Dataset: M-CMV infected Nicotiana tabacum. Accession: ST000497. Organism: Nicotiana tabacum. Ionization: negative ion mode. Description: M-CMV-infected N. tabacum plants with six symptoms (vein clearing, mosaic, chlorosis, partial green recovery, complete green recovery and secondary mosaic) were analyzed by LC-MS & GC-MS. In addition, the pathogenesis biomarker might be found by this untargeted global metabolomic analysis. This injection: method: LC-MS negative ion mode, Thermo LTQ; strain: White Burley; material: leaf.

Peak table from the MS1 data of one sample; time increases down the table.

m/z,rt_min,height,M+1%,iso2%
569.1,2.92,1.4e3,35,-
330.0,2.92,1.1e3,-,-
317.9,2.92,1.1e3,-,-
500.2,2.92,9.9e2,42,-
496.4,2.92,9.1e2,-,-
370.3,2.92,7.2e2,-,-
384.2,2.92,6.7e2,-,-
716.4,2.92,6.6e2,-,-
857.0,2.93,3.8e3,50,-
378.1,2.93,3.2e3,-,-
693.4,2.93,2.3e3,-,-
824.0,2.93,2.1e3,-,-
491.2,2.93,1.8e3,-,-
624.2,2.93,1.8e3,31,-
463.8,2.93,1.6e3,-,-
435.2,2.93,1.3e3,-,-
263.0,2.93,1.2e3,-,-
455.1,2.93,1.2e3,-,-
626.2,2.93,9.8e2,-,-
907.2,2.93,9.6e2,-,-
870.3,2.93,9.5e2,-,-
495.2,2.93,9.1e2,-,-
678.0,2.93,8.1e2,-,-
512.3,2.93,7.8e2,-,-
453.2,2.93,7.8e2,-,-
498.5,2.93,7.3e2,-,-
544.2,2.93,7.0e2,-,-
694.8,2.93,6.9e2,-,-
258.0,2.93,6.2e2,-,-
957.1,2.93,6.1e2,-,-
939.4,2.93,6.0e2,74,-
602.2,2.94,4.9e3,-,-
622.3,2.94,4.6e3,33,-
638.2,2.94,4.6e3,35,-
437.1,2.94,4.4e3,40,-
261.0,2.94,4.1e3,-,-
246.0,2.94,3.9e3,25,-
284.1,2.94,3.7e3,32,17
619.3,2.94,3.6e3,-,-
640.2,2.94,2.3e3,63,-
439.2,2.94,2.1e3,37,-
839.1,2.94,2.0e3,-,-
281.4,2.94,1.9e3,-,-
359.4,2.94,1.6e3,29,-
347.2,2.94,1.5e3,-,-
843.1,2.94,1.5e3,-,-
238.0,2.94,1.0e3,-,-
316.0,2.94,1.0e3,-,-
842.1,2.94,9.7e2,-,-
441.2,2.94,9.6e2,-,-
313.2,2.94,7.9e2,-,-
645.6,2.94,7.4e2,-,-
846.1,2.94,7.0e2,-,-
953.3,2.94,6.0e2,-,-
470.0,2.94,3.7e3,22,-
467.2,2.94,3.1e3,-,-
859.1,2.94,1.7e3,-,-
642.0,2.94,1.7e3,-,-
486.5,2.94,1.2e3,-,-
535.3,2.94,1.1e3,-,-
257.2,2.94,1.1e3,-,-
732.2,2.94,1.0e3,-,-
536.2,2.94,1.0e3,-,-
323.2,2.94,9.4e2,-,-
511.1,2.94,9.0e2,-,-
298.2,2.94,8.9e2,-,-
542.3,2.94,8.4e2,-,-
358.1,2.94,8.3e2,-,-
513.2,2.94,7.4e2,-,-
557.2,2.94,7.2e2,-,-
503.2,2.94,6.4e2,-,-
484.3,2.94,5.9e2,-,-
288.2,2.94,5.6e2,-,-
357.4,2.95,1.3e3,-,-
667.3,2.95,1.1e3,-,-
556.2,2.95,1.0e3,-,-
504.4,2.95,9.6e2,-,-
533.2,2.95,9.0e2,-,-
888.3,2.95,8.8e2,-,-
464.2,2.96,1.7e3,-,-
375.2,2.96,9.5e2,-,-
561.0,2.96,8.4e2,-,-
413.4,2.96,8.1e2,-,-
414.4,2.96,7.3e2,-,-
565.4,2.96,7.2e2,-,-
550.4,2.96,6.3e2,-,-
502.4,2.96,5.8e2,-,-
587.2,2.97,2.2e3,-,-
647.2,2.97,1.9e3,-,-
510.4,2.97,9.3e2,-,-
388.2,2.97,7.2e2,-,-
489.2,2.97,6.1e2,-,-
891.3,2.97,6.0e2,-,-
614.2,2.98,2.2e3,58,-
411.3,2.98,1.3e3,44,-
691.3,2.98,1.2e3,60,-
589.2,2.98,8.7e2,-,-
532.5,2.98,6.7e2,-,-
303.1,2.98,1.9e3,20,-
519.1,2.98,1.7e3,-,-
499.1,2.98,1.7e3,-,-
293.3,2.98,1.5e3,22,-
479.3,2.98,1.1e3,-,-
659.2,2.98,9.2e2,58,-
744.0,2.98,7.3e2,-,-
317.1,2.98,6.9e2,-,-
377.2,2.98,6.9e2,-,-
340.2,2.98,6.4e2,-,-
481.4,2.98,6.0e2,-,-
719.2,2.98,5.9e2,71,-
793.4,2.99,1.5e3,-,-
857.3,2.99,7.9e2,-,-
727.2,2.99,7.8e2,57,-
366.2,3.00,9.6e2,-,-
991.4,3.00,6.0e2,-,-
207.0,3.01,2.4e3,-,-
887.4,3.01,2.0e3,-,-
353.2,3.01,6.8e2,-,-
716.1,3.03,2.1e3,45,-
205.1,3.03,1.4e3,-,-
197.2,3.03,9.7e2,-,-
160.2,3.03,8.3e2,-,-
635.3,3.03,7.9e2,-,-
411.1,3.03,7.3e2,-,-
224.1,3.03,5.9e2,-,-
477.3,3.03,5.6e2,-,-
192.9,3.04,3.0e3,-,-
413.2,3.04,1.6e3,-,-
126.1,3.04,1.2e3,-,-
871.3,3.04,1.0e3,-,-
475.3,3.04,6.9e2,-,-
236.8,3.04,2.1e3,-,-
250.3,3.04,2.0e3,-,-
370.2,3.04,1.1e3,-,-
253.2,3.04,9.5e2,-,-
701.4,3.04,7.3e2,-,-
577.4,3.04,6.8e2,-,-
821.2,3.05,2.0e3,54,-
220.3,3.05,1.1e3,-,-
281.1,3.05,9.7e2,-,-
714.4,3.05,9.2e2,-,-
357.2,3.06,2.5e3,-,-
221.0,3.06,2.4e3,-,-
368.9,3.06,2.3e3,-,-
467.2,3.06,1.8e3,-,-
836.5,3.06,1.7e3,-,-
681.0,3.06,1.5e3,-,-
325.0,3.06,9.1e2,-,-
420.2,3.06,8.8e2,-,-
313.3,3.06,7.9e2,-,-
314.0,3.06,6.5e2,-,-
372.2,3.07,1.5e3,-,-
507.4,3.07,1.0e3,46,-
807.1,3.07,1.0e3,-,-
264.3,3.07,8.6e2,-,-
638.3,3.07,8.1e2,-,-
426.8,3.07,7.1e2,-,-
523.3,3.07,7.1e2,-,-
258.8,3.07,7.1e2,-,-
403.2,3.08,2.5e3,32,-
350.2,3.08,2.0e3,27,-
614.2,3.08,1.5e3,-,-
263.2,3.08,1.0e3,-,-
156.2,3.08,6.8e2,-,-
448.2,3.09,2.9e3,-,-
667.3,3.09,2.8e3,54,16
716.4,3.09,2.6e3,46,-
421.3,3.09,2.3e3,-,-
708.2,3.09,1.1e3,-,-
670.4,3.09,9.7e2,-,-
730.2,3.09,8.9e2,-,-
349.2,3.09,6.9e2,-,-
407.4,3.09,6.8e2,-,-
885.1,3.09,6.7e2,-,-
666.4,3.09,5.6e2,-,-
445.2,3.09,3.2e3,25,-
341.2,3.09,1.5e3,-,-
825.3,3.09,1.2e3,58,-
725.3,3.09,1.2e3,-,-
236.3,3.09,1.1e3,-,-
724.2,3.09,9.7e2,-,-
726.6,3.09,7.5e2,-,-
335.1,3.09,7.3e2,-,-
319.3,3.10,1.5e3,30,-
548.3,3.10,9.4e2,-,-
328.8,3.10,8.2e2,-,-
464.8,3.10,8.0e2,-,-
620.8,3.10,6.0e2,-,-
565.3,3.11,1.2e3,-,-
314.5,3.11,7.3e2,-,-
272.9,3.11,6.0e2,-,-
481.2,3.12,2.3e3,28,-
479.3,3.12,1.3e3,-,-
317.3,3.13,1.7e3,-,-
505.3,3.13,6.6e2,-,-
948.5,3.13,6.1e2,-,-
430.3,3.14,4.8e3,-,-
450.0,3.14,2.9e3,-,-
214.2,3.14,2.2e3,-,-
423.3,3.14,1.9e3,-,-
